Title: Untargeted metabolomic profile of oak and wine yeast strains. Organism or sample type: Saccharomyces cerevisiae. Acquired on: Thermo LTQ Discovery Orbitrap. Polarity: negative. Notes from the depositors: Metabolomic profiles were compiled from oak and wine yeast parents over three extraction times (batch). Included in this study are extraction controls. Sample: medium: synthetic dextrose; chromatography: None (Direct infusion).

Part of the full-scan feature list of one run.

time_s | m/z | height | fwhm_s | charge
3 | 656.366 | 8.5e4 | 3 | -
3 | 72.896 | 6.4e4 | 6 | -
3 | 72.910 | 4.4e4 | 5 | -
4 | 656.260 | 4.0e5 | 3 | -
4 | 656.476 | 1.1e5 | 3 | -
4 | 164.087 | 7.1e4 | 3 | -
4 | 164.075 | 7.0e4 | 2 | -
4 | 656.654 | 5.8e4 | 3 | -
4 | 72.924 | 5.3e4 | 5 | -
4 | 164.064 | 5.2e4 | 3 | -
4 | 72.927 | 5.0e4 | 4 | -
4 | 72.936 | 3.0e4 | 4 | -
4 | 655.765 | 2.0e5 | 3 | 1
5 | 656.081 | 3.8e5 | 4 | -
5 | 655.793 | 3.1e5 | 3 | -
5 | 96.960 | 5.0e6 | 2 | -
5 | 164.026 | 8.0e4 | 3 | -
5 | 314.864 | 6.8e4 | 4 | -
5 | 72.902 | 5.1e4 | 5 | -
5 | 72.907 | 4.7e4 | 5 | -
5 | 178.963 | 4.2e4 | 2 | -
5 | 72.917 | 3.4e4 | 5 | -
6 | 656.107 | 3.7e5 | 3 | -
6 | 656.317 | 1.5e5 | 5 | -
6 | 164.031 | 8.3e4 | 4 | -
6 | 164.057 | 5.9e4 | 2 | -
6 | 72.919 | 4.4e4 | 3 | -
6 | 72.908 | 3.9e4 | 5 | -
6 | 656.070 | 4.9e5 | 4 | -
6 | 656.036 | 4.3e5 | 2 | -
6 | 72.893 | 8.1e4 | 2 | -
6 | 72.894 | 8.0e4 | 4 | -
6 | 72.890 | 6.9e4 | 8 | -
6 | 164.040 | 6.6e4 | 2 | -
6 | 72.915 | 5.1e4 | 4 | -
6 | 196.308 | 2.7e4 | 6 | -
7 | 421.226 | 1.9e6 | 10 | 1
7 | 255.233 | 6.6e5 | 10 | 1
7 | 98.956 | 3.6e5 | 8 | -
7 | 330.851 | 2.2e5 | 5 | -
7 | 228.205 | 1.9e5 | 8 | -
7 | 119.035 | 1.1e5 | 14 | -
7 | 265.148 | 9.7e4 | 9 | -
7 | 72.900 | 9.5e4 | 2 | -
7 | 131.083 | 8.8e4 | 15 | -
7 | 164.037 | 8.5e4 | 5 | -
7 | 72.898 | 6.2e4 | 5 | -
7 | 297.153 | 5.1e4 | 7 | -
7 | 314.877 | 4.8e4 | 4 | -
7 | 72.886 | 4.5e4 | 13 | -
7 | 571.290 | 3.1e4 | 3 | -
7 | 419.577 | 2.9e4 | 4 | -
7 | 655.625 | 3.2e5 | 3 | -
7 | 216.910 | 3.0e5 | 8 | -
7 | 253.217 | 2.8e5 | 9 | -
7 | 281.248 | 2.6e5 | 7 | 1
7 | 311.169 | 1.2e5 | 10 | -
7 | 352.833 | 1.1e5 | 6 | -
7 | 466.773 | 7.4e4 | 5 | -
7 | 271.228 | 6.5e4 | 9 | -
7 | 299.259 | 6.3e4 | 10 | -
8 | 655.560 | 3.9e5 | 3 | 3
8 | 655.534 | 3.4e5 | 3 | -
8 | 326.618 | 1.9e5 | 6 | -
8 | 163.884 | 1.2e5 | 10 | -
8 | 72.837 | 6.6e4 | 15 | -
8 | 163.910 | 9.6e4 | 4 | -
8 | 163.906 | 9.5e4 | 2 | -
8 | 171.139 | 9.0e4 | 8 | -
8 | 163.866 | 6.8e4 | 5 | -
8 | 72.843 | 6.6e4 | 7 | -
8 | 163.839 | 6.2e4 | 2 | -
8 | 163.870 | 5.8e4 | 2 | -
8 | 321.234 | 3.7e4 | 4 | -
8 | 80.965 | 2.7e4 | 5 | -
9 | 79.958 | 7.9e5 | 6 | -
9 | 655.697 | 3.8e5 | 2 | -
9 | 163.920 | 1.1e5 | 2 | -
9 | 423.223 | 1.0e5 | 10 | -
9 | 163.915 | 9.2e4 | 3 | -
9 | 163.928 | 8.6e4 | 4 | -
9 | 199.171 | 5.7e4 | 7 | -
9 | 326.663 | 3.5e4 | 5 | -
9 | 87.269 | 3.0e4 | 6 | -
9 | 96.960 | 8.0e6 | 5 | -
9 | 194.928 | 1.7e6 | 6 | -
9 | 227.202 | 1.5e6 | 8 | -
9 | 655.662 | 4.7e5 | 4 | -
9 | 368.807 | 3.2e5 | 7 | -
9 | 91.040 | 2.2e5 | 10 | -
9 | 196.923 | 1.4e5 | 6 | -
9 | 325.184 | 9.0e4 | 10 | -
9 | 254.221 | 5.9e4 | 5 | -
9 | 97.960 | 5.9e4 | 6 | -
9 | 434.929 | 4.0e4 | 11 | -
10 | 232.883 | 1.8e6 | 8 | -
10 | 655.820 | 3.1e5 | 5 | -
10 | 326.629 | 1.9e5 | 5 | -
10 | 102.056 | 1.2e5 | 10 | -
10 | 78.959 | 1.1e5 | 9 | -
10 | 234.883 | 1.0e5 | 7 | -
10 | 370.804 | 8.9e4 | 8 | -
10 | 163.989 | 8.7e4 | 3 | -
10 | 98.965 | 6.4e4 | 7 | -
10 | 81.953 | 4.3e4 | 4 | -
10 | 89.025 | 3.5e5 | 15 | -
10 | 656.005 | 2.7e5 | 5 | -
10 | 655.342 | 1.5e5 | 3 | -
10 | 163.894 | 1.1e5 | 4 | -
10 | 326.647 | 7.9e4 | 7 | -
10 | 504.729 | 7.4e4 | 6 | -
10 | 116.072 | 4.9e4 | 11 | -
10 | 72.878 | 4.8e4 | 5 | -
10 | 272.056 | 4.3e4 | 7 | -
11 | 655.774 | 3.8e5 | 3 | -
11 | 655.908 | 3.0e5 | 2 | -
11 | 234.878 | 9.6e4 | 9 | -
11 | 195.585 | 5.8e4 | 7 | -
11 | 164.028 | 4.4e4 | 3 | -
11 | 196.932 | 2.9e4 | 4 | -
11 | 233.883 | 2.8e4 | 6 | -
11 | 232.893 | 2.3e5 | 11 | -
11 | 656.372 | 5.7e4 | 3 | -
11 | 88.041 | 4.0e4 | 8 | -
12 | 277.023 | 5.1e5 | 5 | -
12 | 194.937 | 4.3e5 | 10 | -
12 | 655.247 | 3.4e5 | 2 | -
12 | 326.586 | 1.8e5 | 3 | -
12 | 406.763 | 5.4e4 | 6 | -
12 | 655.545 | 2.8e5 | 5 | -
12 | 495.042 | 1.4e5 | 10 | -
12 | 72.846 | 8.1e4 | 8 | -
12 | 163.899 | 7.9e4 | 12 | -
12 | 163.911 | 9.9e4 | 5 | -
12 | 163.858 | 7.5e4 | 8 | -
12 | 163.854 | 5.6e4 | 4 | -
12 | 72.830 | 4.9e4 | 6 | -
12 | 485.941 | 4.0e4 | 4 | -
12 | 699.755 | 3.8e4 | 4 | -
13 | 146.046 | 4.5e5 | 8 | -
13 | 655.363 | 2.9e5 | 3 | -
13 | 163.903 | 1.1e5 | 8 | -
13 | 174.089 | 9.7e4 | 8 | -
13 | 224.948 | 9.2e4 | 8 | -
13 | 215.033 | 8.8e4 | 5 | -
13 | 163.888 | 7.3e4 | 6 | -
13 | 655.146 | 7.1e4 | 3 | -
13 | 280.985 | 6.0e4 | 9 | -
13 | 254.866 | 4.4e4 | 5 | -
13 | 99.009 | 4.3e4 | 22 | -
13 | 278.027 | 4.1e4 | 6 | -
13 | 179.056 | 4.3e5 | 14 | -
13 | 101.025 | 3.7e5 | 30 | -
13 | 655.478 | 3.5e5 | 6 | -
13 | 145.062 | 3.4e5 | 14 | -
13 | 277.033 | 3.4e5 | 6 | -
13 | 134.916 | 1.7e5 | 10 | -
13 | 655.095 | 1.6e5 | 5 | 3
13 | 450.902 | 1.3e5 | 8 | -
13 | 270.839 | 1.1e5 | 7 | -
13 | 143.035 | 8.8e4 | 16 | -
13 | 163.871 | 8.5e4 | 9 | -
13 | 130.088 | 6.5e4 | 15 | -
13 | 72.832 | 6.3e4 | 8 | -
13 | 163.803 | 6.2e4 | 5 | -
13 | 319.925 | 5.2e4 | 5 | -
13 | 131.035 | 4.4e4 | 11 | -
13 | 308.795 | 4.2e4 | 6 | -
13 | 72.811 | 3.7e4 | 5 | -
13 | 699.743 | 3.6e4 | 8 | -
14 | 655.661 | 2.8e5 | 2 | -
14 | 359.119 | 2.3e5 | 7 | -
14 | 314.979 | 2.2e5 | 8 | -
14 | 71.014 | 1.8e5 | 15 | -
14 | 59.014 | 1.3e5 | 11 | -
14 | 325.125 | 1.2e5 | 6 | -
14 | 156.991 | 1.1e5 | 7 | -
14 | 184.002 | 1.0e5 | 9 | -
14 | 132.030 | 1.0e5 | 5 | -
14 | 206.937 | 8.9e4 | 10 | -
14 | 194.947 | 8.3e4 | 3 | -
14 | 87.009 | 8.1e4 | 9 | -
14 | 163.920 | 8.0e4 | 4 | -
14 | 232.902 | 6.9e4 | 11 | -
14 | 254.958 | 6.5e4 | 11 | -
14 | 281.969 | 5.6e4 | 10 | -
14 | 397.075 | 4.8e4 | 8 | -
14 | 395.246 | 3.2e4 | 5 | -
14 | 83.014 | 2.9e4 | 6 | -
14 | 655.314 | 2.2e5 | 4 | -
14 | 655.211 | 1.3e5 | 3 | -
14 | 183.018 | 4.5e4 | 6 | -
14 | 270.849 | 3.9e4 | 8 | -
15 | 655.891 | 2.2e5 | 2 | -
15 | 168.991 | 8.3e4 | 7 | -
15 | 352.935 | 8.2e4 | 7 | -
15 | 87.270 | 2.9e4 | 13 | -
15 | 280.995 | 2.7e4 | 5 | -
15 | 655.450 | 3.4e5 | 4 | -
15 | 163.850 | 9.7e4 | 8 | -
15 | 326.579 | 6.8e4 | 4 | -
15 | 72.812 | 6.4e4 | 5 | -
15 | 72.816 | 6.1e4 | 6 | -
15 | 163.833 | 5.6e4 | 6 | -
15 | 157.124 | 3.6e4 | 8 | -
16 | 655.598 | 2.9e5 | 4 | -
16 | 72.835 | 7.4e4 | 3 | -
16 | 163.828 | 7.3e4 | 9 | -
16 | 314.988 | 6.2e4 | 6 | -
16 | 72.814 | 6.1e4 | 3 | -
16 | 72.828 | 5.6e4 | 15 | -
16 | 72.780 | 3.5e4 | 3 | -
16 | 656.043 | 2.5e5 | 4 | -
16 | 163.999 | 8.2e4 | 4 | -
16 | 163.992 | 6.6e4 | 8 | -
16 | 72.890 | 4.5e4 | 9 | -
17 | 367.105 | 1.9e5 | 9 | -
17 | 326.608 | 1.7e5 | 5 | -
17 | 72.863 | 8.7e4 | 6 | -
17 | 72.876 | 2.7e4 | 4 | -
17 | 163.985 | 7.9e4 | 4 | -
17 | 217.012 | 7.7e4 | 9 | -
17 | 163.913 | 7.5e4 | 4 | -
17 | 72.880 | 7.2e4 | 4 | -
17 | 272.838 | 5.0e4 | 10 | -
17 | 72.885 | 4.8e4 | 7 | -
17 | 261.001 | 3.4e4 | 4 | -
17 | 72.877 | 3.4e4 | 4 | -
17 | 81.650 | 2.8e4 | 12 | -
18 | 655.967 | 3.4e5 | 3 | -
18 | 656.085 | 3.3e5 | 2 | -
18 | 157.064 | 1.7e5 | 12 | -
18 | 164.033 | 6.7e4 | 5 | -
18 | 164.041 | 6.5e4 | 4 | -
18 | 158.970 | 6.4e4 | 12 | -
18 | 72.898 | 6.1e4 | 4 | -
18 | 234.872 | 5.7e4 | 5 | -
18 | 72.907 | 5.5e4 | 3 | -
18 | 190.882 | 5.5e4 | 7 | -
18 | 72.883 | 4.8e4 | 8 | -
18 | 164.003 | 3.9e4 | 6 | -
18 | 72.904 | 3.5e4 | 4 | -
18 | 234.882 | 3.0e4 | 5 | -
18 | 655.345 | 1.7e5 | 5 | -
18 | 655.132 | 8.7e4 | 3 | -
18 | 118.051 | 3.7e4 | 3 | -
18 | 196.307 | 2.6e4 | 5 | -
19 | 655.397 | 1.7e5 | 4 | -
19 | 163.920 | 9.7e4 | 10 | -
19 | 72.857 | 7.6e4 | 6 | -
19 | 163.823 | 3.3e4 | 5 | -
19 | 163.896 | 1.0e5 | 2 | -
19 | 655.283 | 1.0e5 | 3 | -
19 | 72.824 | 5.4e4 | 17 | -
20 | 656.158 | 1.8e5 | 3 | -
20 | 154.916 | 7.0e4 | 8 | -
20 | 366.108 | 5.9e4 | 6 | -
20 | 196.962 | 5.9e4 | 13 | -
20 | 170.970 | 3.7e4 | 4 | -
20 | 73.030 | 3.5e4 | 3 | -
20 | 236.861 | 3.7e5 | 11 | -
20 | 159.007 | 1.9e5 | 12 | -
20 | 198.905 | 1.7e5 | 11 | -
20 | 115.017 | 1.6e5 | 10 | -
20 | 163.891 | 9.6e4 | 16 | -
20 | 160.949 | 9.0e4 | 12 | -
20 | 238.859 | 8.8e4 | 8 | -
20 | 116.960 | 7.4e4 | 10 | -
20 | 272.828 | 7.2e4 | 5 | -
20 | 72.813 | 5.3e4 | 7 | -
20 | 72.837 | 5.1e4 | 21 | -
20 | 232.929 | 4.2e4 | 7 | -
20 | 327.301 | 3.6e4 | 2 | -
21 | 655.732 | 3.8e5 | 2 | -
21 | 655.896 | 2.7e5 | 4 | -
21 | 655.943 | 2.2e5 | 4 | -
21 | 326.575 | 1.5e5 | 2 | -
21 | 326.583 | 1.0e5 | 3 | -
21 | 163.915 | 9.4e4 | 14 | -
21 | 72.848 | 7.2e4 | 6 | -
21 | 164.019 | 4.6e4 | 6 | -
21 | 655.702 | 4.4e5 | 7 | -
21 | 655.429 | 3.3e5 | 4 | -
21 | 656.277 | 3.9e4 | 3 | -
22 | 655.385 | 3.0e5 | 3 | -
22 | 163.866 | 8.8e4 | 5 | -
22 | 655.148 | 8.1e4 | 4 | -
22 | 163.834 | 6.3e4 | 6 | -
22 | 163.837 | 5.9e4 | 6 | -
22 | 195.573 | 2.5e4 | 5 | -
22 | 655.105 | 1.3e5 | 4 | -
22 | 163.862 | 9.1e4 | 5 | -
22 | 292.827 | 4.9e4 | 5 | -
22 | 163.821 | 4.8e4 | 7 | -
22 | 72.810 | 4.3e4 | 14 | -
22 | 163.810 | 4.0e4 | 3 | -
22 | 236.056 | 4.0e4 | 4 | -
22 | 72.793 | 3.8e4 | 6 | -
22 | 72.795 | 3.5e4 | 3 | -
22 | 180.989 | 3.4e4 | 9 | -
22 | 83.014 | 2.9e4 | 12 | -
22 | 326.640 | 2.5e4 | 2 | -
23 | 163.928 | 9.5e4 | 9 | -
23 | 336.817 | 9.0e4 | 9 | -
23 | 72.825 | 6.2e4 | 18 | -
23 | 163.849 | 5.6e4 | 5 | -
23 | 485.928 | 4.4e4 | 5 | -
23 | 699.735 | 3.4e4 | 5 | -
23 | 655.731 | 3.0e5 | 3 | -
23 | 655.882 | 2.0e5 | 8 | -
24 | 655.002 | 9.6e4 | 1 | -
24 | 655.031 | 6.8e4 | 3 | -
24 | 195.587 | 6.6e4 | 20 | -
24 | 679.632 | 6.2e4 | 9 | -
24 | 163.958 | 6.0e4 | 2 | -
24 | 72.824 | 5.6e4 | 15 | -
24 | 72.805 | 3.6e4 | 6 | -
24 | 656.094 | 2.3e5 | 3 | -
24 | 326.602 | 2.2e5 | 4 | -
24 | 163.877 | 8.1e4 | 4 | -
24 | 164.006 | 5.5e4 | 2 | -
24 | 81.650 | 2.7e4 | 4 | -
25 | 220.887 | 1.4e5 | 9 | -
25 | 320.843 | 4.6e4 | 9 | -
25 | 326.563 | 4.2e4 | 7 | -
25 | 131.083 | 3.3e4 | 3 | -
25 | 204.913 | 3.1e4 | 3 | -
25 | 72.800 | 2.4e4 | 3 | -
25 | 655.818 | 3.1e5 | 5 | -
25 | 656.227 | 1.8e5 | 3 | -
25 | 164.014 | 5.7e4 | 4 | -
25 | 72.899 | 5.4e4 | 3 | -
26 | 655.553 | 4.4e5 | 3 | -
26 | 656.039 | 1.0e5 | 4 | -
26 | 163.831 | 7.8e4 | 2 | -
26 | 72.818 | 7.8e4 | 3 | -
26 | 72.835 | 6.9e4 | 8 | -
26 | 163.841 | 5.6e4 | 12 | -
26 | 163.961 | 1.0e5 | 6 | -
26 | 163.925 | 9.8e4 | 4 | -
26 | 72.884 | 4.5e4 | 6 | -
27 | 655.507 | 4.4e5 | 2 | -
27 | 655.716 | 3.4e5 | 3 | -
27 | 655.646 | 2.9e5 | 5 | -
27 | 163.910 | 7.7e4 | 8 | -
27 | 72.828 | 6.3e4 | 9 | -
27 | 655.470 | 2.5e5 | 4 | -
27 | 655.298 | 1.4e5 | 3 | -
27 | 163.866 | 6.9e4 | 4 | -
27 | 159.030 | 5.3e4 | 8 | -
27 | 395.247 | 4.4e4 | 3 | -
27 | 180.989 | 4.4e4 | 10 | -
27 | 72.878 | 3.2e4 | 6 | -
27 | 59.050 | 2.5e5 | 15 | -
27 | 655.143 | 1.2e5 | 5 | -
27 | 182.932 | 4.3e4 | 5 | -
28 | 655.763 | 4.4e5 | 11 | -
28 | 655.953 | 3.6e5 | 3 | -
28 | 163.954 | 1.0e5 | 7 | -
28 | 72.889 | 6.0e4 | 10 | -
28 | 163.979 | 6.9e4 | 4 | -
28 | 164.003 | 6.1e4 | 4 | -
28 | 163.917 | 5.6e4 | 4 | -
28 | 72.873 | 5.1e4 | 2 | -
28 | 164.016 | 4.0e4 | 4 | -
28 | 72.899 | 3.9e4 | 4 | -
29 | 655.543 | 3.4e5 | 4 | -
29 | 163.936 | 9.5e4 | 4 | -
29 | 73.030 | 4.1e4 | 8 | -
29 | 656.083 | 2.4e5 | 5 | -
29 | 163.990 | 1.3e5 | 3 | -
29 | 72.857 | 6.1e4 | 4 | -
29 | 72.894 | 5.5e4 | 4 | -
29 | 293.179 | 4.6e4 | 12 | -
30 | 655.662 | 4.5e5 | 6 | -
30 | 163.899 | 8.5e4 | 7 | -
30 | 163.888 | 5.1e4 | 9 | -
30 | 72.887 | 4.1e4 | 5 | -
30 | 655.403 | 3.6e5 | 3 | -
30 | 326.595 | 2.1e5 | 15 | -
30 | 655.583 | 1.5e5 | 7 | 3
30 | 163.836 | 8.3e4 | 6 | -
30 | 72.812 | 7.1e4 | 9 | -
30 | 654.807 | 6.2e4 | 3 | -
30 | 163.814 | 5.4e4 | 4 | -
30 | 154.916 | 3.5e4 | 3 | -
30 | 204.914 | 2.7e4 | 3 | -
30 | 119.108 | 2.6e4 | 2 | -
31 | 655.720 | 3.6e5 | 2 | -
31 | 655.559 | 2.3e5 | 3 | -
31 | 326.583 | 1.4e5 | 7 | -
31 | 72.863 | 6.9e4 | 7 | -
31 | 163.878 | 9.8e4 | 11 | -
31 | 163.843 | 9.3e4 | 5 | -
31 | 163.856 | 8.6e4 | 7 | -
31 | 72.816 | 7.1e4 | 5 | -
31 | 72.813 | 6.8e4 | 4 | -
31 | 72.831 | 6.2e4 | 4 | -
31 | 699.749 | 3.3e4 | 5 | -
32 | 655.244 | 2.7e5 | 2 | -
